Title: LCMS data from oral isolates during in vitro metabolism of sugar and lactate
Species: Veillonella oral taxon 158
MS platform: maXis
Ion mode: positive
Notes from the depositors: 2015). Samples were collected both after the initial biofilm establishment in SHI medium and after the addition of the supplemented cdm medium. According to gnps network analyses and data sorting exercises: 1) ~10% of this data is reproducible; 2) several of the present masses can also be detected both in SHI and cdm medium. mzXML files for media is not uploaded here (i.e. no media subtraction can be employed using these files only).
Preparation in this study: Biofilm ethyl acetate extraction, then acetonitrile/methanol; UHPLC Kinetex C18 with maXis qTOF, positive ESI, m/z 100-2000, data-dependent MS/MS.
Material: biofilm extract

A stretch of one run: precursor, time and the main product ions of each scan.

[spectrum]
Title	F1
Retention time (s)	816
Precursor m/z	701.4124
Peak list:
563.537	100
701.404	74
184.074	56
699.567	26
564.545	23
430.910	22
561.508	21
698.431	20
185.078	18
309.295	17
158.955	15
226.952	14
95.087	13
685.442	13
498.911	13
239.961	13
698.531	12
562.175	12
212.916	12
566.889	11
545.441	11
260.938	11
666.516	10
247.010	10
127.145	10
370.311	9
568.924	9
362.919	9
150.124	9
698.921	9
562.526	9
452.507	9
358.210	8
422.302	8
200.953	8
631.406	8

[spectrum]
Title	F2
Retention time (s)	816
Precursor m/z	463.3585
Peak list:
463.356	100
158.965	23
135.002	18
226.960	13
260.945	13
425.248	13
242.245	12
258.027	11
170.993	11
361.192	10
461.332	10
328.895	9
327.226	9
129.954	9
127.035	8
461.296	7
327.824	7
440.952	6
271.793	5

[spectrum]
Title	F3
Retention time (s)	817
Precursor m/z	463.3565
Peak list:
463.350	100
169.044	31
442.810	31
461.334	28
249.138	28
130.079	27
156.994	26
356.938	26
328.130	26
461.296	23
135.004	22
336.920	21
424.186	21
423.313	20
364.437	18
400.244	18
419.322	15
422.981	15
460.386	15
317.175	15
458.074	15
365.871	12
397.251	12

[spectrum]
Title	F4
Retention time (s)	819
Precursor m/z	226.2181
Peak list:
226.215	100
197.104	9
168.181	9
224.207	9
114.957	8
148.971	8
158.096	8
96.934	8
119.071	7
128.143	7
100.955	7
137.119	7
184.201	7
159.951	7
145.962	6
116.965	6
98.961	6
196.102	5
210.123	5
184.975	4
143.958	3

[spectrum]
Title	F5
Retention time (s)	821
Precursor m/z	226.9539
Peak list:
184.207	100
159.966	75
178.964	64
163.968	61
90.974	57
167.181	56
128.141	52
150.136	50
149.131	49
161.971	49
102.952	46
158.964	45
182.082	45
143.961	44
118.966	40
132.964	40
140.999	40
126.963	36
225.144	34
170.946	28
184.988	27
208.166	27

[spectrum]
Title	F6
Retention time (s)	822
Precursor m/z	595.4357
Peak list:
595.433	100
423.323	38
310.307	16
593.511	15
424.326	15
207.133	13
135.005	13
185.153	12
360.323	12
320.860	12
195.100	11
309.996	11
593.441	11
283.066	11
563.332	11
225.105	10
210.192	10
460.869	10
95.086	9
256.913	9
584.379	9
202.987	9
272.985	9
158.964	9
254.873	9
362.911	9
453.354	9
283.264	9
593.609	9
265.967	8
293.149	8
558.546	8
461.912	8
248.194	8
530.853	8
553.409	8

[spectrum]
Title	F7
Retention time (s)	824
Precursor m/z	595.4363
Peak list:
595.431	100
423.325	34
424.330	13
313.277	11
310.303	10
200.953	10
339.288	10
133.938	9
592.402	9
176.973	9
459.174	9
306.184	8
329.260	8
195.103	8
323.293	8
338.167	8
345.245	8
352.908	8
461.852	8
362.923	7
391.907	7
538.575	7
593.619	7
423.395	7
234.215	7
459.899	7
465.353	7
537.444	7
303.190	6
574.969	6
348.220	6
561.552	6
592.640	6
326.888	6
161.065	6
198.117	6

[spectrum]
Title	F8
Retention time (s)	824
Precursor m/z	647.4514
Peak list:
647.451	100
359.218	38
645.442	36
217.006	19
360.222	18
467.392	16
577.821	16
321.181	16
181.087	15
559.380	15
578.592	15
300.162	14
644.440	14
645.284	14
285.200	13
645.565	13
226.957	13
283.203	13
285.176	13
313.210	13
245.190	12
272.877	12
323.205	12
359.255	12
447.033	12
361.238	12
375.284	12
135.007	12
301.211	11
391.206	11
451.365	11
560.522	11
297.256	11
220.178	11
150.127	11
284.182	11

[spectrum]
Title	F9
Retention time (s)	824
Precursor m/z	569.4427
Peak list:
569.437	100
226.950	25
430.913	16
362.931	15
375.943	14
200.956	14
270.986	12
310.928	12
548.546	12
552.375	12
567.880	12
304.974	11
548.467	11
567.373	11
284.286	11
313.263	11
484.373	11
136.105	11
566.416	11
158.966	11
433.873	11
566.624	11
416.978	10
442.299	10
278.282	10
436.139	10
417.210	9
565.604	9
567.491	9
567.596	9
453.257	9
361.204	9
294.942	8
326.237	8
431.935	8
436.863	8

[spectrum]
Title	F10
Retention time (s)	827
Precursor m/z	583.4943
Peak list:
583.487	100
581.477	20
226.950	19
311.934	18
244.978	15
111.079	15
189.087	15
243.936	14
580.441	14
543.394	13
537.570	13
581.438	12
475.982	12
566.534	12
362.931	12
514.389	12
245.970	11
150.129	11
216.923	11
294.948	11
581.597	11
173.079	11
306.895	11
217.147	10
242.924	10
229.187	10
325.282	10
364.893	9
552.286	9
581.385	9
213.160	8
160.828	8
184.893	8
447.896	8
380.930	8

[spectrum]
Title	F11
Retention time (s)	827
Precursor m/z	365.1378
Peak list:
365.134	100
158.965	53
299.129	17
226.949	16
163.001	16
243.094	15
362.241	14
296.995	12
227.959	11
301.916	11
363.185	10
161.015	10
298.864	10

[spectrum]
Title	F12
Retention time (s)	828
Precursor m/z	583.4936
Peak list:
583.488	100
226.952	15
448.971	12
581.452	12
358.301	10
375.943	10
581.417	10
196.989	10
264.270	10
311.933	10
173.081	10
158.961	9
270.975	9
135.104	9
175.958	8
581.088	8
191.021	8
313.164	8
447.913	8
497.287	8
362.932	7
265.955	7
546.446	7
559.319	7
580.542	7
441.316	7
446.915	6
540.337	6
500.354	6
450.947	6
315.005	6
569.484	6
379.928	6
537.583	6
184.885	5
299.180	5

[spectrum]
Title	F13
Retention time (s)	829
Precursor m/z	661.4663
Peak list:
661.459	100
659.423	29
359.225	20
658.431	18
659.511	16
659.596	16
659.374	15
369.358	13
373.200	13
489.354	13
361.235	12
96.092	12
315.168	12
339.181	12
153.052	12
356.209	11
380.949	11
490.352	11
195.097	10
607.383	10
193.079	10
330.138	10
369.175	10
525.247	10
148.078	10
183.112	10
325.206	10
391.198	10
494.340	10
120.961	10
658.472	10
222.167	9
369.894	9
405.219	9
493.334	9
155.106	9

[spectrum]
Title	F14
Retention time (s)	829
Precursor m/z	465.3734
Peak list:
465.372	100
463.356	39
226.956	34
107.969	23
431.790	23
463.308	21
135.001	20
289.884	19
200.956	19
422.875	19
463.217	18
184.072	17
381.291	16
158.960	15
242.241	15
270.978	13
214.219	13
123.940	13
306.191	12
326.910	12
312.992	11
257.251	11
463.399	10
462.350	10
215.090	8

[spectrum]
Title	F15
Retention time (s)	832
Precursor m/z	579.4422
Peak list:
579.435	100
195.097	16
577.410	9
576.386	7
536.581	6
150.131	5
105.071	5
309.978	5
576.965	5
516.507	5
121.098	4
232.191	4
237.164	4
385.350	4
469.461	4
149.133	4
217.194	4
107.082	4
129.988	4
559.418	4
203.185	4
233.108	4
159.111	3
537.402	3
537.578	3
577.467	3
196.099	3
297.272	3
329.241	3
440.923	3
294.944	3
304.890	3
341.325	3
379.920	3
252.267	3
242.976	3

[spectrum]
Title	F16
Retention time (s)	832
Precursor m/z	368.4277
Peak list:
368.424	100
366.372	56
349.347	14
350.348	9
268.270	5
135.118	5
205.198	4
310.309	4
212.200	4
331.329	4
97.066	4
149.135	4
327.229	4
366.154	3
172.127	3
226.217	3
332.347	3
235.249	3
95.083	3
140.116	3
111.085	3
184.175	3
233.223	3
322.345	3
199.207	3
114.089	2
125.128	2
156.142	2
181.162	2
351.344	2
123.122	2
167.137	2
191.178	2
248.243	2

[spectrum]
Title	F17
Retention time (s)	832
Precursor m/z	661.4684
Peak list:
661.462	100
467.367	19
659.427	16
373.197	14
359.220	14
489.358	10
591.501	10
295.125	9
195.095	9
659.568	8
405.232	8
198.027	8
101.055	8
234.953	8
173.079	7
119.083	7
313.210	7
341.189	7
216.189	7
239.239	7
658.443	7
375.191	7
209.085	7
289.142	7
324.205	7
567.922	7
323.194	6
658.513	6
281.150	6
95.084	6
301.214	6
391.216	6
150.121	6
296.299	6
386.895	6
421.905	6

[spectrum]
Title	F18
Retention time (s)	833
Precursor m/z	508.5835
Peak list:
508.580	100
465.371	11
256.294	8
116.052	7
176.990	7
146.101	7
265.958	6
105.071	6
226.951	6
443.937	5
342.049	5
284.292	5
466.372	5
150.134	5
188.024	5
216.921	5
256.261	5
136.073	5
306.982	5
140.050	5
270.980	5
464.996	5
267.958	4
256.142	4
451.779	4
464.361	4
225.131	4
443.304	4
505.508	4
392.892	4
437.366	4
505.432	4
340.347	4
443.241	4
467.374	4
505.302	4

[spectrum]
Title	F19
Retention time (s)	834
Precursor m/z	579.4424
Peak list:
579.437	100
577.424	10
536.571	7
195.097	7
210.112	6
257.229	6
443.929	6
165.088	6
270.980	6
362.915	6
136.114	6
215.181	6
464.352	6
159.111	5
246.038	5
256.215	5
196.093	5
209.074	5
434.283	5
512.409	5
298.306	5
109.101	4
131.084	4
197.112	4
243.119	4
105.071	4
175.145	4
336.934	4
403.943	4
495.858	4
410.852	4
200.956	4
299.156	4
459.272	3
522.477	3
538.991	3

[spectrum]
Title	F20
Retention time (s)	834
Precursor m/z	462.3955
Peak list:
462.392	100
226.951	24
243.946	23
281.144	14
197.974	14
107.965	13
397.203	12
270.973	11
460.411	11
200.953	11
158.960	10
459.459	10
150.129	9
134.998	9
458.287	8
312.013	8
460.385	8
129.986	7
265.961	7
443.459	7
460.321	7
326.895	7
419.285	7
440.372	7
260.958	7
458.023	7
421.325	6

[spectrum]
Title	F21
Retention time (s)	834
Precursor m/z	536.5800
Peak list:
536.576	100
264.270	38
520.512	16
284.293	14
282.285	13
129.997	7
283.298	7
399.977	7
265.266	7
285.298	7
475.400	7
497.344	7
523.961	7
265.964	6
280.293	6
521.508	6
270.979	6
271.976	6
284.333	6
341.347	6
491.163	6
513.432	6
471.810	5
534.493	5
242.840	5
354.922	5
158.093	5
506.918	5
490.506	5
533.369	5
469.323	5
472.783	5
533.433	5
465.812	5
466.985	4
135.005	4

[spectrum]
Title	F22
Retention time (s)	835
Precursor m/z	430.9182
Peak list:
226.951	100
158.964	30
162.052	15
294.945	13
256.961	12
211.096	12
429.308	12
150.129	11
184.888	11
388.785	11
429.320	11
161.027	9
226.202	9
195.169	8
428.352	8
389.201	8
429.259	7
362.929	6
227.002	6
227.200	6

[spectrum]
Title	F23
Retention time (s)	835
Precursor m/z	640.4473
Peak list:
640.439	100
496.451	20
341.206	18
173.079	17
349.235	16
255.149	15
353.196	14
281.151	14
327.284	14
467.342	14
578.457	13
401.942	13
165.160	13
226.955	13
231.173	13
508.910	13
638.605	13
284.263	13
355.190	13
330.203	12
347.029	12
163.150	12
621.568	12
270.969	12
327.194	12
355.155	12
437.886	12
503.934	12
625.564	12
283.257	11
339.188	11
358.237	11
568.943	11
637.464	11
158.966	11
200.950	11

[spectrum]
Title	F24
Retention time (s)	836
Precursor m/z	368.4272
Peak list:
368.425	100
366.375	12
97.099	4
349.351	4
366.129	4
205.039	3
122.099	3
310.318	3
235.906	3
158.106	3
107.088	3
243.945	3
109.105	3
95.086	3
243.215	3
255.257	3
309.211	3
198.187	3
272.985	3
111.083	3
133.104	3
297.925	3
322.899	3
331.069	3
366.446	3
209.215	2
147.118	2
279.275	2
273.261	2
350.341	2
254.253	2
329.672	2
251.244	2
196.213	2
269.269	2
226.945	2

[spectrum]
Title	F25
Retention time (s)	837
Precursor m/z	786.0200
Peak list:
184.073	100
786.014	76
270.983	27
782.851	26
783.515	20
649.944	17
784.210	17
158.962	16
173.089	15
264.934	15
497.233	15
401.320	14
783.581	14
308.858	13
407.178	13
668.548	13
765.525	13
781.693	13
293.879	13
543.510	13
620.383	13
782.615	13
193.189	12
342.212	12
651.472	12
455.267	12
782.550	12
646.807	12
697.585	12
783.642	12
135.007	12
226.952	12
448.954	12
647.890	12
227.953	12
191.027	11

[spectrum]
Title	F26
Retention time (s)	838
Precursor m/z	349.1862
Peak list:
349.187	100
347.211	13
164.141	12
322.163	12
347.170	10
265.968	9
184.080	9
331.271	9
112.960	9
216.924	8
234.895	8
218.913	8
336.157	8

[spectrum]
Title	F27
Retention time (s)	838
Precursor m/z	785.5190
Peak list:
184.073	100
785.510	94
270.984	33
185.074	27
614.479	21
783.534	20
326.877	19
783.877	19
650.882	18
650.486	17
446.297	16
207.067	16
612.926	16
780.113	16
353.911	15
593.429	15
336.942	15
651.121	15
146.983	15
151.128	14
179.068	14
714.618	14
651.568	14
783.469	14
227.128	13
242.927	13
631.501	13
699.600	13
780.475	13
340.043	13
447.193	13
461.886	13
634.877	13
184.115	13
380.957	12
734.525	12

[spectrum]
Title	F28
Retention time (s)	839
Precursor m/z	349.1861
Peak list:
349.182	100
226.960	12
306.250	12
305.140	10
304.123	10
193.192	9
190.150	8
347.180	8
277.266	7
220.208	5

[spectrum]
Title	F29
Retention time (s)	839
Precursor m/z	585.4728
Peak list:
585.472	100
447.902	18
582.864	18
582.551	16
158.968	15
583.352	15
514.966	14
269.253	14
226.956	13
260.248	13
135.116	12
378.812	12
461.214	11
90.976	11
129.986	11
149.133	11
462.172	11
132.991	11
553.404	11
247.846	11
413.353	10
449.941	10
529.460	10
541.475	10
173.131	10
518.794	10
583.432	10
583.566	10
399.245	9
301.180	9
107.969	9
242.959	9
315.009	9
451.851	9
308.882	9
315.199	9

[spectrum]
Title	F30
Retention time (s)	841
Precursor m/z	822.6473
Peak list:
822.640	100
627.920	11
462.313	10
200.942	9
184.073	8
498.898	8
282.279	8
449.219	8
642.572	8
362.934	7
371.074	7
359.024	7
148.936	7
788.557	7
167.068	7
282.982	7
357.047	7
653.036	7
786.462	7
789.015	7
255.146	7
344.221	7
647.439	7
567.363	6
217.107	6
785.001	6
146.983	6
575.464	6
288.996	6
475.292	6
736.019	6
808.642	6
309.997	6
568.506	6
256.040	6
506.260	6
